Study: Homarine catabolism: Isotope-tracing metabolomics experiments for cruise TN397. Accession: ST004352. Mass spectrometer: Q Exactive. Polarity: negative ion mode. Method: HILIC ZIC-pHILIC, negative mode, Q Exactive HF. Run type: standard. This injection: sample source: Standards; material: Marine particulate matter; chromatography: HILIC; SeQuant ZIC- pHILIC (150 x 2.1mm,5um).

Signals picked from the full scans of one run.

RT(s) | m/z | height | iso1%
384 | 151.0617 | 3.2e5 | -
384 | 109.0509 | 3.1e5 | -
384 | 178.0617 | 3.1e5 | -
384 | 199.0735 | 2.9e5 | -
384 | 191.0934 | 2.9e5 | -
384 | 176.0823 | 2.9e5 | -
384 | 188.0937 | 2.9e5 | -
384 | 179.0570 | 2.8e5 | -
384 | 119.0605 | 2.8e5 | -
384 | 156.0560 | 2.6e5 | -
384 | 164.0824 | 2.6e5 | -
384 | 117.0198 | 2.6e5 | -
384 | 201.0890 | 2.6e5 | -
384 | 203.0935 | 2.6e5 | -
384 | 149.0825 | 2.5e5 | -
384 | 174.0667 | 2.4e5 | -
384 | 137.0460 | 2.3e5 | -
384 | 117.0448 | 2.3e5 | -
384 | 228.0890 | 2.3e5 | -
384 | 173.0462 | 2.3e5 | -
384 | 210.0784 | 2.3e5 | -
384 | 155.0356 | 2.3e5 | -
384 | 183.0671 | 2.3e5 | -
384 | 110.0713 | 2.2e5 | -
384 | 146.0463 | 2.1e5 | -
384 | 218.1049 | 2.1e5 | -
384 | 196.0625 | 2.1e5 | -
384 | 188.0574 | 2.0e5 | -
384 | 217.0842 | 1.9e5 | -
384 | 169.0514 | 1.9e5 | -
384 | 243.1000 | 1.9e5 | -
384 | 176.0936 | 1.8e5 | -
384 | 230.1049 | 1.8e5 | -
384 | 182.0466 | 1.8e5 | -
384 | 237.0893 | 1.7e5 | -
384 | 189.0890 | 1.7e5 | -
384 | 193.0728 | 1.7e5 | -
384 | 152.0822 | 1.7e5 | -
384 | 151.0505 | 1.7e5 | -
384 | 242.1048 | 1.7e5 | -
384 | 154.0614 | 1.6e5 | -
384 | 120.0193 | 1.6e5 | -
384 | 139.0616 | 1.6e5 | -
384 | 137.0712 | 1.6e5 | -
384 | 179.0933 | 1.6e5 | -
384 | 149.0541 | 1.6e5 | -
384 | 176.0573 | 1.5e5 | -
384 | 257.1157 | 1.5e5 | -
384 | 187.0734 | 1.4e5 | -
384 | 255.1001 | 1.4e5 | -
384 | 205.0729 | 1.3e5 | -
384 | 108.0444 | 1.3e5 | -
384 | 158.0352 | 1.3e5 | -
384 | 215.0938 | 1.3e5 | -
384 | 172.0509 | 1.2e5 | -
384 | 187.0983 | 1.1e5 | -
384 | 99.0553 | 1.1e5 | -
384 | 93.0276 | 9.9e4 | -
384 | 126.0299 | 9.7e4 | -
384 | 199.0621 | 9.6e4 | -
384 | 93.0194 | 9.0e4 | -
384 | 224.0941 | 7.5e4 | -
384 | 137.0540 | 7.0e4 | -
387 | 61.0271 | 1.2e5 | -
388 | 61.9981 | 1.5e5 | -
388 | 112.0223 | 1.2e5 | -
389 | 114.9350 | 6.2e4 | -
389 | 238.1278 | 5.9e4 | -
389 | 199.1701 | 5.0e4 | -
390 | 110.0237 | 1.3e5 | -
390 | 307.0617 | 7.6e4 | -
390 | 410.0880 | 4.1e4 | -
391 | 454.1506 | 7.3e4 | -
391 | 66.0166 | 7.3e4 | -
391 | 337.9061 | 6.4e4 | -
392 | 487.1325 | 8.9e4 | -
392 | 61.0048 | 6.8e4 | -
393 | 61.0169 | 1.2e5 | -
393 | 96.0193 | 7.1e4 | -
394 | 281.0363 | 6.5e4 | -
395 | 61.0271 | 1.3e5 | -
395 | 116.0343 | 5.1e4 | -
396 | 184.0624 | 5.5e5 | -
396 | 65.9974 | 5.5e5 | -
396 | 121.0398 | 5.3e5 | -
396 | 133.0399 | 5.3e5 | -
396 | 67.0289 | 5.1e5 | -
396 | 162.0778 | 4.9e5 | -
396 | 69.0082 | 4.7e5 | -
396 | 158.0465 | 4.7e5 | -
396 | 190.0730 | 4.5e5 | -
396 | 119.0241 | 4.4e5 | -
396 | 161.0826 | 4.3e5 | -
396 | 213.0892 | 4.3e5 | -
396 | 161.0462 | 4.2e5 | -
396 | 135.0554 | 4.1e5 | -
396 | 89.0134 | 4.1e5 | -
396 | 123.0667 | 4.1e5 | -
396 | 179.0570 | 4.1e5 | -
396 | 125.0347 | 4.0e5 | -
396 | 216.0890 | 4.0e5 | -
396 | 174.0779 | 4.0e5 | -
396 | 148.0620 | 3.9e5 | -
396 | 117.0198 | 3.8e5 | -
396 | 160.0509 | 3.8e5 | -
396 | 187.0621 | 3.8e5 | -
396 | 191.0934 | 3.7e5 | -
396 | 94.0400 | 3.7e5 | -
396 | 173.0463 | 3.7e5 | -
396 | 84.0192 | 3.6e5 | -
396 | 94.0287 | 3.6e5 | -
396 | 104.0244 | 3.5e5 | -
396 | 204.0888 | 3.4e5 | -
396 | 165.0776 | 3.4e5 | -
396 | 146.0352 | 3.4e5 | -
396 | 201.0779 | 3.3e5 | -
396 | 112.0397 | 3.3e5 | -
396 | 164.0823 | 3.3e5 | -
396 | 149.0825 | 3.2e5 | -
396 | 137.0348 | 3.1e5 | -
396 | 178.0617 | 3.1e5 | -
396 | 151.0617 | 3.0e5 | -
396 | 188.0937 | 2.9e5 | -
396 | 166.0616 | 2.9e5 | -
396 | 174.0667 | 2.7e5 | -
396 | 137.0460 | 2.7e5 | -
396 | 119.0478 | 2.7e5 | -
396 | 199.0736 | 2.7e5 | -
396 | 110.0713 | 2.7e5 | -
396 | 218.1048 | 2.6e5 | -
396 | 152.0458 | 2.5e5 | -
396 | 98.0349 | 2.5e5 | -
396 | 143.0354 | 2.5e5 | -
396 | 201.0891 | 2.5e5 | -
396 | 140.0457 | 2.5e5 | -
396 | 183.0672 | 2.5e5 | -
396 | 200.0572 | 2.4e5 | -
396 | 94.0035 | 2.4e5 | -
396 | 228.0889 | 2.4e5 | -
396 | 188.0573 | 2.4e5 | -
396 | 122.0714 | 2.4e5 | -
396 | 243.1001 | 2.3e5 | -
396 | 151.0506 | 2.3e5 | -
396 | 95.0603 | 2.3e5 | -
396 | 96.0080 | 2.3e5 | -
396 | 113.0346 | 2.3e5 | -
396 | 230.1047 | 2.3e5 | -
396 | 139.0505 | 2.3e5 | -
396 | 210.0784 | 2.3e5 | -
396 | 135.0303 | 2.2e5 | -
396 | 176.0936 | 2.2e5 | -
396 | 239.1054 | 2.2e5 | -
396 | 112.0505 | 2.2e5 | -
396 | 158.0716 | 2.1e5 | -
396 | 155.0356 | 2.1e5 | -
396 | 139.0617 | 2.0e5 | -
396 | 164.0458 | 2.0e5 | -
396 | 193.0726 | 2.0e5 | -
396 | 176.0572 | 2.0e5 | -
396 | 142.0402 | 1.9e5 | -
396 | 154.0613 | 1.9e5 | -
396 | 117.0448 | 1.9e5 | -
396 | 211.0736 | 1.9e5 | -
396 | 156.0560 | 1.9e5 | -
396 | 127.0504 | 1.9e5 | -
396 | 159.0305 | 1.8e5 | -
396 | 93.0447 | 1.8e5 | -
396 | 115.0503 | 1.8e5 | -
396 | 150.0301 | 1.7e5 | -
396 | 180.0775 | 1.7e5 | -
396 | 115.0292 | 1.7e5 | -
396 | 205.0729 | 1.6e5 | -
396 | 93.0196 | 1.6e5 | -
396 | 187.0734 | 1.6e5 | -
396 | 141.0660 | 1.5e5 | -
396 | 119.0353 | 1.5e5 | -
396 | 125.0711 | 1.4e5 | -
396 | 138.0300 | 1.4e5 | -
396 | 182.0466 | 1.4e5 | -
396 | 227.1051 | 1.4e5 | -
396 | 164.0571 | 1.4e5 | -
396 | 85.0396 | 1.3e5 | -
396 | 242.1047 | 1.2e5 | -
396 | 126.0299 | 1.2e5 | -
396 | 96.0444 | 1.1e5 | -
396 | 187.0984 | 1.1e5 | -
396 | 170.0467 | 1.0e5 | -
396 | 99.0553 | 9.9e4 | -
396 | 189.0891 | 9.3e4 | -
396 | 100.0029 | 7.7e4 | -
396 | 165.0409 | 6.3e4 | -
396 | 153.0298 | 5.4e4 | -
396 | 239.1131 | 4.2e4 | -
397 | 114.9349 | 6.5e4 | -
398 | 306.0583 | 5.3e5 | -
398 | 265.0444 | 8.6e4 | -
398 | 336.3282 | 6.1e4 | -
399 | 279.0393 | 1.4e5 | -
399 | 123.0272 | 9.0e4 | -
399 | 221.1545 | 5.3e4 | -
399 | 151.0393 | 4.4e4 | -
400 | 129.0548 | 5.6e4 | -
403 | 213.0737 | 9.5e4 | -
404 | 115.0058 | 5.0e4 | -
405 | 239.1401 | 6.6e4 | -
406 | 160.0622 | 2.1e5 | -
406 | 96.9590 | 1.1e5 | -
406 | 193.0728 | 6.9e4 | -
406 | 123.0302 | 5.7e4 | -
407 | 164.0653 | 5.1e4 | -
408 | 61.0020 | 2.8e5 | -
410 | 135.0385 | 5.4e4 | -
410 | 144.9747 | 4.2e4 | -
410 | 221.1546 | 4.2e4 | -
411 | 61.0170 | 1.1e5 | -
411 | 206.0465 | 5.9e4 | -
412 | 123.0189 | 9.8e4 | -
412 | 93.0277 | 7.4e4 | -
412 | 97.0033 | 4.3e4 | -
412 | 159.0304 | 4.3e4 | -
413 | 255.1000 | 5.0e4 | -
413 | 146.0240 | 4.9e4 | -
413 | 176.0572 | 5.1e4 | -
415 | 144.0559 | 2.4e5 | -
415 | 200.0574 | 6.1e4 | -
415 | 226.0736 | 5.7e4 | -
415 | 243.1000 | 5.6e4 | -
415 | 147.0556 | 5.4e4 | -
415 | 239.1129 | 5.1e4 | -
415 | 189.0891 | 4.6e4 | -
415 | 143.0355 | 4.5e4 | -
415 | 164.0573 | 4.4e4 | -
416 | 172.9573 | 2.9e5 | -
416 | 170.0467 | 4.8e4 | -
417 | 61.0015 | 3.6e5 | -
417 | 238.1277 | 5.2e4 | -
417 | 125.0710 | 5.1e4 | -
419 | 99.0189 | 2.3e5 | -
419 | 80.0107 | 5.3e4 | -
420 | 68.0243 | 5.1e4 | -
420 | 115.0027 | 5.0e4 | -
422 | 230.1049 | 4.4e4 | -
422 | 205.0731 | 4.3e4 | -
423 | 213.0737 | 1.0e5 | -
423 | 143.0705 | 4.2e4 | -
423 | 114.9348 | 6.6e4 | -
423 | 93.0196 | 4.4e4 | -
423 | 132.0194 | 4.1e4 | -
424 | 61.0019 | 3.9e5 | -
424 | 154.9466 | 8.2e4 | -
424 | 471.9435 | 6.6e4 | -
425 | 124.0146 | 5.3e4 | -
426 | 228.0697 | 4.4e4 | -
427 | 160.0622 | 1.7e5 | -
427 | 213.0890 | 1.1e5 | -
427 | 214.0807 | 9.7e4 | -
427 | 228.0888 | 5.0e4 | -
428 | 191.0570 | 5.5e4 | -
428 | 143.0355 | 5.5e4 | -
428 | 293.1763 | 5.4e4 | -
429 | 346.1194 | 8.6e4 | -
429 | 175.0107 | 5.4e4 | -
429 | 136.0274 | 5.2e4 | -
430 | 337.9064 | 7.6e4 | -
431 | 157.0121 | 1.3e5 | -
431 | 214.0813 | 9.6e4 | -
431 | 114.9347 | 8.3e4 | -
431 | 61.0099 | 6.0e4 | -
431 | 199.1701 | 6.0e4 | -
431 | 113.0234 | 5.1e4 | -
431 | 129.0297 | 4.7e4 | -
432 | 471.9435 | 6.7e4 | -
432 | 130.0501 | 4.3e4 | -
433 | 61.0168 | 1.0e5 | -
433 | 84.0444 | 5.3e4 | -
435 | 102.0550 | 1.7e5 | -
435 | 539.1336 | 4.6e4 | -
436 | 100.0030 | 6.0e4 | -
437 | 170.9963 | 1.2e5 | -
437 | 194.9055 | 9.5e4 | -
437 | 152.0459 | 5.2e4 | -
437 | 96.0193 | 4.9e4 | -
439 | 115.0027 | 5.2e4 | -
439 | 93.0448 | 4.2e4 | -
440 | 134.8937 | 5.2e4 | -
440 | 238.1278 | 4.7e4 | -
440 | 257.9393 | 4.6e4 | -
441 | 74.0236 | 5.3e5 | -
441 | 61.0014 | 3.9e5 | -
441 | 151.0393 | 5.0e4 | -
442 | 99.0553 | 4.2e4 | -
443 | 61.0361 | 9.5e4 | -
443 | 98.9658 | 4.5e4 | -
444 | 115.0503 | 4.8e4 | -
445 | 329.0497 | 3.9e5 | 18
445 | 61.0272 | 1.2e5 | -
445 | 657.0998 | 6.1e4 | -
447 | 199.1701 | 4.4e4 | -
447 | 204.0885 | 4.1e4 | -
448 | 61.0169 | 1.4e5 | -
449 | 61.9982 | 1.2e5 | -
449 | 115.0058 | 4.6e4 | -
449 | 116.9335 | 4.5e4 | -
450 | 350.0277 | 1.0e5 | -
450 | 94.0400 | 5.0e4 | -
450 | 164.0346 | 4.9e4 | -
450 | 196.0626 | 4.5e4 | -
450 | 178.0617 | 4.2e4 | -
453 | 114.9347 | 7.3e4 | -
455 | 214.0806 | 8.8e4 | -
458 | 61.0011 | 4.7e5 | -
459 | 200.0939 | 5.5e5 | -
459 | 93.0083 | 5.4e5 | -
459 | 189.0777 | 5.2e5 | -
459 | 172.0623 | 5.1e5 | -
459 | 225.0893 | 5.0e5 | -
459 | 96.0556 | 4.8e5 | -
459 | 94.0036 | 4.6e5 | -
459 | 184.0624 | 4.6e5 | -
459 | 94.0400 | 4.5e5 | -
459 | 161.0462 | 4.5e5 | -
459 | 144.0558 | 4.4e5 | -
459 | 158.0464 | 4.3e5 | -
459 | 174.0779 | 4.1e5 | -
459 | 65.9974 | 4.1e5 | -
459 | 67.0289 | 3.9e5 | -
459 | 125.0346 | 3.9e5 | -
459 | 119.0241 | 3.8e5 | -
459 | 178.0616 | 3.6e5 | -
459 | 133.0398 | 3.6e5 | -
459 | 198.0782 | 3.6e5 | -
459 | 216.0889 | 3.4e5 | -
459 | 69.0082 | 3.4e5 | -
459 | 117.0192 | 3.2e5 | -
459 | 104.0244 | 3.2e5 | -
459 | 116.0244 | 3.1e5 | -
459 | 190.0730 | 3.1e5 | -
459 | 148.0620 | 3.1e5 | -
459 | 160.0509 | 3.1e5 | -
459 | 151.0617 | 3.1e5 | -
459 | 191.0934 | 3.0e5 | -
459 | 135.0554 | 3.0e5 | -
459 | 187.0621 | 2.8e5 | -
459 | 139.0505 | 2.8e5 | -
459 | 162.0778 | 2.8e5 | -
459 | 165.0775 | 2.8e5 | -
459 | 96.9590 | 2.7e5 | -
459 | 161.0827 | 2.7e5 | -
459 | 99.0189 | 2.6e5 | -
459 | 137.0459 | 2.6e5 | -
459 | 152.0459 | 2.5e5 | -
459 | 201.0778 | 2.5e5 | -
459 | 137.0347 | 2.5e5 | -
459 | 164.0822 | 2.5e5 | -
459 | 94.0287 | 2.4e5 | -
459 | 112.0396 | 2.4e5 | -
459 | 113.0346 | 2.3e5 | -
459 | 173.0462 | 2.3e5 | -
459 | 140.0457 | 2.3e5 | -
459 | 127.0503 | 2.3e5 | -
459 | 149.0824 | 2.2e5 | -
459 | 185.0828 | 2.2e5 | -
459 | 193.0727 | 2.2e5 | -
459 | 174.0666 | 2.1e5 | -
459 | 146.0352 | 2.1e5 | -
459 | 188.0574 | 2.0e5 | -
459 | 89.0134 | 2.0e5 | -
459 | 141.0661 | 2.0e5 | -
459 | 164.0458 | 2.0e5 | -
459 | 98.0349 | 1.9e5 | -
459 | 123.0190 | 1.9e5 | -
459 | 188.0935 | 1.8e5 | -
459 | 211.0737 | 1.8e5 | -
459 | 150.0300 | 1.8e5 | -
459 | 96.0080 | 1.7e5 | -
459 | 239.1057 | 1.7e5 | -
459 | 126.9040 | 1.7e5 | -
459 | 228.0887 | 1.7e5 | -
459 | 176.0824 | 1.7e5 | -
459 | 183.0672 | 1.7e5 | -
459 | 110.0713 | 1.6e5 | -
459 | 210.0784 | 1.6e5 | -
459 | 123.0667 | 1.6e5 | -
459 | 119.0605 | 1.5e5 | -
459 | 156.0560 | 1.5e5 | -
459 | 203.0936 | 1.5e5 | -
459 | 158.0716 | 1.4e5 | -
459 | 151.0505 | 1.4e5 | -
459 | 88.9870 | 1.4e5 | -
459 | 72.9919 | 1.3e5 | -
459 | 152.0822 | 1.2e5 | -
459 | 176.0573 | 1.1e5 | -
459 | 196.0626 | 1.1e5 | -
459 | 79.0290 | 1.0e5 | -
459 | 76.0028 | 1.0e5 | -
459 | 142.0402 | 9.5e4 | -
459 | 117.0448 | 9.1e4 | -
459 | 125.0711 | 9.0e4 | -
459 | 165.0409 | 8.9e4 | -
459 | 93.0447 | 8.9e4 | -
